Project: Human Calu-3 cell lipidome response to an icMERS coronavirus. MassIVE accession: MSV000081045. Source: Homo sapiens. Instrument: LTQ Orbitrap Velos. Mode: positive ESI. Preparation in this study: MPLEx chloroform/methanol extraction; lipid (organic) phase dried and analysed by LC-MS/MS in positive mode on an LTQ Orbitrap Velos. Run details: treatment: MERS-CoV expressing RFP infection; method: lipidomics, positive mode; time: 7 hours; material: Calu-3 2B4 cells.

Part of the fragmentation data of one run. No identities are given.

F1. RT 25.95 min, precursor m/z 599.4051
Major (50-100%): m/z 219.174	220.178
Moderate (15-50%): m/z 221.181
Minor (0-15%): m/z 126.090	197.150	242.898	257.140	278.033	301.366	314.774	364.911	423.693	468.173	481.290

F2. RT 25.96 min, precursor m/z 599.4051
Major (50-100%): m/z 219.100	220.090
Moderate (15-50%): m/z 221.098	581.708	582.444
Minor (0-15%): m/z 203.122	204.149	393.366	450.352	467.562	483.279	501.336	512.448	514.349	525.539	526.395	541.410	554.634	571.408	581.016	583.236

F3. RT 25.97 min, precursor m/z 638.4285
Major (50-100%): m/z 582.245
Moderate (15-50%): m/z 526.184
Minor (0-15%): m/z 128.954	184.074	229.742	274.910	290.746	309.307	337.024	338.024	393.086	394.088	413.051	470.119	488.889	525.181	581.240	586.947	613.540	614.816

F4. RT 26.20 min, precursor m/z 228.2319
Major (50-100%): m/z 193.136	211.130
Moderate (15-50%): m/z 175.126	210.150
Minor (0-15%): m/z 81.003	88.079	95.058	102.073	109.087	114.136	116.071	154.052	168.137	170.198	208.791	211.973

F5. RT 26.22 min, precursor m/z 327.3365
Major (50-100%): m/z 250.982	309.298
Moderate (15-50%): m/z 174.886	271.274
Minor (0-15%): m/z 88.098	95.057	109.080	123.008	126.061	133.050	134.055	165.103	181.124	182.986	189.192	190.155	195.142	197.048	211.151	220.159	221.179	231.168	239.298	242.098	250.136	252.091	253.205	263.300	267.134	268.112	277.314	283.149	291.306	292.205	299.370	300.224

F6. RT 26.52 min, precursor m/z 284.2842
Major (50-100%): m/z 267.223
Moderate (15-50%): m/z 249.218	266.247
Minor (0-15%): m/z 152.122	186.051	200.158	247.262	248.241

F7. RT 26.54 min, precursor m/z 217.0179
Major (50-100%): m/z 155.058	173.046	199.095
Moderate (15-50%): m/z 157.045	158.123	160.900
Minor (0-15%): m/z 81.101	83.046	92.999	107.017	111.086	115.077	118.996	121.058	128.968	129.967	133.054	159.032	162.188	173.810	175.178	176.084	189.206	194.056	200.158

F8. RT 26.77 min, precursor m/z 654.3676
Major (50-100%): m/z 637.402
Minor (0-15%): m/z 195.000	432.340	461.784	472.442	483.422	510.299	511.559	557.328	569.209	572.818	592.741	593.399	594.292	596.749	613.429	624.262	636.729

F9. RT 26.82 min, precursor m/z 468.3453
Major (50-100%): m/z 294.315	296.322
Moderate (15-50%): m/z 295.319	312.325	314.332	450.324
Minor (0-15%): m/z 98.984	128.954	142.026	155.010	164.921	183.950	188.022	216.786	226.178	256.970	297.125	312.195	313.330	314.793	329.175	340.720	393.298	394.299	413.057	419.489	428.133	432.713

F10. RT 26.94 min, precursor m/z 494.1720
Major (50-100%): m/z 475.440	476.508
Moderate (15-50%): m/z 409.072	477.448
Minor (0-15%): m/z 122.983	163.160	184.997	220.127	239.008	249.241	267.265	294.106	321.373	338.386	339.410	377.896	384.230	406.443	409.976	412.426	416.348	422.446	432.477	434.358	436.422	440.441	448.405	449.527	450.715	451.376	454.040	458.434	459.357	469.010	478.526	488.040

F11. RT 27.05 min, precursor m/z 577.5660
Major (50-100%): m/z 282.218	296.235
Minor (0-15%): m/z 265.277	279.278	517.461	559.619

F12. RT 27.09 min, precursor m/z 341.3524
Major (50-100%): m/z 128.954	324.986
Moderate (15-50%): m/z 325.986
Minor (0-15%): m/z 95.085	200.006	222.821	224.247	234.919	271.280	289.015	299.101

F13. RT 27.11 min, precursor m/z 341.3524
Major (50-100%): m/z 323.311	325.972
Moderate (15-50%): m/z 197.068	257.304	269.156	275.272	283.201	285.199	305.348	307.275	313.289	313.953	333.956
Minor (0-15%): m/z 95.096	123.037	125.117	139.097	183.028	190.085	192.927	203.130	211.109	227.071	229.183	230.212	237.260	242.142	253.241	256.223	259.166	263.036	272.261	283.862	295.231	299.286	309.077

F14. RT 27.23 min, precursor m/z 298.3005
Major (50-100%): m/z 281.268
Moderate (15-50%): m/z 263.220
Minor (0-15%): m/z 165.166	171.099	193.222	242.286	261.262	262.256	280.285

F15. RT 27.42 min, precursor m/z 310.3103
Major (50-100%): m/z 293.238
Moderate (15-50%): m/z 170.180	184.125	212.211	240.238	247.177	265.299	275.281	292.180
Minor (0-15%): m/z 81.054	85.038	95.056	111.074	114.071	121.117	123.128	135.084	139.077	142.118	149.021	151.163	156.021	165.159	191.150	198.227	198.885	222.152	226.201	248.267	250.116	251.175	253.109	254.278	257.290	268.238	274.262

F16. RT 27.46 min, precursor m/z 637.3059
Major (50-100%): m/z 637.303
Moderate (15-50%): m/z 581.241
Minor (0-15%): m/z 133.086	177.112	337.025	353.188	393.086	449.149	469.118	525.179

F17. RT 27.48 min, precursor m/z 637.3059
Major (50-100%): m/z 581.330
Moderate (15-50%): m/z 629.125
Minor (0-15%): m/z 353.218	393.172	502.933	525.225

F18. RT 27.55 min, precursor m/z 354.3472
Major (50-100%): m/z 103.103	336.390
Moderate (15-50%): m/z 175.092	267.007	326.389	337.284
Minor (0-15%): m/z 97.126	111.127	137.135	139.151	151.072	178.155	180.157	192.220	193.096	200.147	203.095	221.179	235.886	240.195	249.256	264.301	269.140	269.980	271.102	281.207	283.260	285.057	292.069	294.329	295.234	296.324	308.340	309.233	311.242	338.214

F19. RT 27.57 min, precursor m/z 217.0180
Major (50-100%): m/z 155.044	157.086	173.099	199.070
Minor (0-15%): m/z 89.086	95.032	111.039	129.848	133.146	141.928	147.083	156.092	157.969	168.963	171.218	175.105	175.954	189.081	200.181

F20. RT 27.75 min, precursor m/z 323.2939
Major (50-100%): m/z 109.101	113.059	123.117	137.132	323.292
Moderate (15-50%): m/z 95.085	97.101	109.064	111.117	123.080	127.075	137.096	141.091	151.112	151.148	155.107	165.127	165.164	169.123	179.142	179.179	183.138	193.159	193.196	197.153	277.289	305.282
Minor (0-15%): m/z 121.101	125.096	135.116	149.133	207.174	211.169	221.189	249.220	287.270

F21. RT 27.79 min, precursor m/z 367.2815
Major (50-100%): m/z 349.323
Moderate (15-50%): m/z 283.167	307.133	309.136	340.273
Minor (0-15%): m/z 95.104	109.118	111.106	123.021	125.068	135.009	137.086	151.058	165.047	167.208	179.108	191.141	193.223	207.163	209.162	210.998	223.063	233.225	247.241	249.150	279.256	282.249	291.270	293.169	297.273	308.156	311.128	322.289	323.329	337.367	350.318

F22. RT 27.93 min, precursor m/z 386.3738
Major (50-100%): m/z 368.393
Moderate (15-50%): m/z 369.297
Minor (0-15%): m/z 109.069	132.119	169.106	172.065	220.212	236.238	247.260	251.196	259.236	261.131	264.220	282.162	283.094	297.328	301.260	302.100	304.199	310.265	323.333	325.340	326.360	327.388	328.330	329.326	331.190	341.333	351.346	358.382

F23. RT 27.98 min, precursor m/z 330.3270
Major (50-100%): m/z 313.301	330.327
Minor (0-15%): m/z 93.013	120.016	128.953	312.318	325.964

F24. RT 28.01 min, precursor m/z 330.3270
Major (50-100%): m/z 313.327
Moderate (15-50%): m/z 312.350
Minor (0-15%): m/z 229.241	253.070	270.242

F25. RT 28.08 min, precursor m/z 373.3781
Major (50-100%): m/z 128.953	371.273
Moderate (15-50%): m/z 100.851	117.096	195.095	239.768	246.965	270.319	276.262	286.769	313.020

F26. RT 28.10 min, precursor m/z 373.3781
Major (50-100%): m/z 355.215	356.391	357.228
Moderate (15-50%): m/z 137.012	233.159	247.255	269.304	283.210	288.198	291.171	312.878	315.146	317.109	329.090	330.160	331.653
Minor (0-15%): m/z 108.996	135.024	195.084	197.154	230.975	237.113	239.039	245.156	255.260	273.184	285.136	316.130	321.352	327.337	328.396	338.247	345.350	346.408	358.291	364.940

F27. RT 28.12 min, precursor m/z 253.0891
Major (50-100%): m/z 193.013	211.050	235.164
Moderate (15-50%): m/z 195.127	217.246	236.281
Minor (0-15%): m/z 81.048	97.076	99.096	111.138	119.141	123.162	127.127	128.912	133.036	137.120	143.168	150.936	153.159	167.201	168.990	173.087	175.066	177.020	179.133	181.151	183.130	194.200	196.191	197.135	207.225	219.170	225.242	241.224	247.165

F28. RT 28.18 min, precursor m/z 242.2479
Major (50-100%): m/z 242.246
Moderate (15-50%): m/z 224.188	225.142
Minor (0-15%): m/z 97.109	100.014	102.140	107.015	109.082	126.093	128.031	136.966	139.127	140.830	144.148	151.151	153.170	154.135	154.901	155.830	157.001	158.101	160.182	164.063	165.213	166.000	181.168	186.166	189.121	205.262	210.035	214.063	226.181	228.174	240.238

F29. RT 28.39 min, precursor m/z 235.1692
Major (50-100%): m/z 179.067	193.028	217.172
Moderate (15-50%): m/z 189.235	207.139
Minor (0-15%): m/z 83.088	98.044	109.063	113.061	121.067	122.145	123.085	128.996	131.111	133.037	135.136	138.941	151.106	161.208	165.034	168.074	175.210	177.202	191.058	193.985	199.134	203.161	208.224	218.124

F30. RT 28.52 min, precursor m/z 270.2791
Major (50-100%): m/z 252.153	253.163
Moderate (15-50%): m/z 210.092	235.263
Minor (0-15%): m/z 102.089	111.117	138.025	143.033	149.089	168.070	172.107	175.000	188.200	207.059	212.127	225.250	228.245	229.227	254.166
